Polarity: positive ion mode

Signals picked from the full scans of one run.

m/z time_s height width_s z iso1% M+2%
540.541 1067 4.8e1 7 - - -
534.489 1067 3.8e1 3 - - -
217.106 1067 3.0e1 5 - - -
539.520 1067 2.8e1 3 - - -
573.511 1067 1.9e1 4 - - -
109.963 1069 4.5e1 2 - - -
178.993 1070 5.3e1 3 - - -
389.809 1070 4.8e1 2 - - -
158.004 1070 4.2e1 5 - - -
356.816 1070 2.6e1 3 - - -
156.971 1071 5.3e1 6 - - -
126.974 1071 3.3e1 5 - - -
403.808 1071 2.5e1 4 - - -
244.886 1072 1.2e1 3 - - -
426.776 1072 2.1e1 6 - - -
229.864 1072 1.4e1 3 - - -
102.511 1072 1.2e1 3 - - -
253.909 1073 5.4e1 5 - - -
353.834 1073 4.4e1 4 - - -
272.879 1073 3.9e1 3 - - -
195.994 1073 2.3e1 4 - - -
174.956 1073 5.4e1 4 - - -
145.929 1073 3.0e1 4 - - -
214.886 1073 1.7e1 3 - - -
355.829 1073 1.5e1 4 - - -
371.827 1073 1.3e1 5 - - -
293.858 1074 4.0e1 4 - - -
148.934 1074 2.3e1 3 - - -
370.833 1074 4.2e1 7 - - -
153.980 1074 2.9e1 5 - - -
296.872 1074 1.1e1 5 - - -
129.953 1075 2.0e1 12 - - -
137.971 1075 3.1e1 4 - - -
187.961 1075 2.6e1 4 - - -
277.867 1075 1.7e1 4 - - -
112.960 1076 5.2e1 13 - - -
262.862 1076 3.3e1 6 - - -
253.835 1076 1.1e1 3 - - -
126.959 1076 3.6e1 9 - - -
421.794 1076 2.9e1 4 - - -
176.972 1076 2.0e1 9 - - -
398.777 1076 1.3e1 6 - - -
108.961 1076 1.1e1 4 - - -
494.803 1077 3.5e1 7 - - -
117.934 1077 2.9e1 16 - - -
127.456 1077 1.6e1 10 - - -
570.716 1077 1.5e1 6 - - -
139.002 1077 1.4e1 3 - - -
495.781 1077 7.0e0 5 - - -
156.968 1077 5.4e1 10 - - -
145.934 1077 4.5e1 2 - - -
304.885 1077 4.3e1 4 - - -
300.898 1077 2.4e1 8 - - -
151.959 1078 1.7e1 6 - - -
185.918 1078 9.1e0 3 - - -
317.354 1078 8.8e0 5 - - -
110.520 1078 3.4e1 13 - - -
261.885 1078 1.3e1 5 - - -
467.832 1078 8.1e0 5 - - -
151.943 1078 6.1e0 5 - - -
270.886 1079 4.5e1 4 - - -
260.873 1079 3.5e1 4 - - -
273.891 1079 1.8e1 4 - - -
525.711 1079 1.7e1 4 - - -
125.469 1079 1.0e1 6 - - -
376.804 1079 9.1e0 5 - - -
109.018 1079 1.7e1 7 - - -
148.474 1079 1.1e1 3 - - -
109.964 1079 6.1e0 4 - - -
304.891 1080 4.3e1 8 - - -
143.960 1080 3.9e1 5 - - -
149.957 1080 3.6e1 11 - - -
183.990 1080 1.9e1 4 - - -
100.506 1080 1.8e1 4 - - -
451.792 1080 1.7e1 4 - - -
124.954 1080 1.4e1 3 - - -
494.818 1081 2.7e1 4 - - -
406.791 1081 2.3e1 6 - - -
411.769 1081 9.1e0 6 - - -
219.935 1081 7.1e0 7 - - -
371.791 1081 6.1e0 3 - - -
145.932 1081 3.7e1 10 - - -
217.857 1081 1.7e1 3 - - -
291.856 1081 1.6e1 3 - - -
598.639 1081 7.1e0 4 - - -
525.701 1082 1.7e1 7 - - -
185.914 1082 1.4e1 3 - - -
597.643 1082 2.3e1 5 - - -
136.460 1082 1.4e1 9 - - -
186.422 1082 8.1e0 2 - - -
113.011 1082 6.1e0 5 - - -
115.969 1083 4.1e1 16 - - -
140.962 1083 2.6e1 5 - - -
318.800 1083 2.5e1 3 - - -
301.891 1083 2.4e1 6 - - -
257.886 1083 1.3e1 4 - - -
507.704 1083 1.1e1 3 - - -
480.723 1083 3.1e1 4 - - -
117.963 1084 1.7e1 6 - - -
362.787 1084 6.1e0 5 - - -
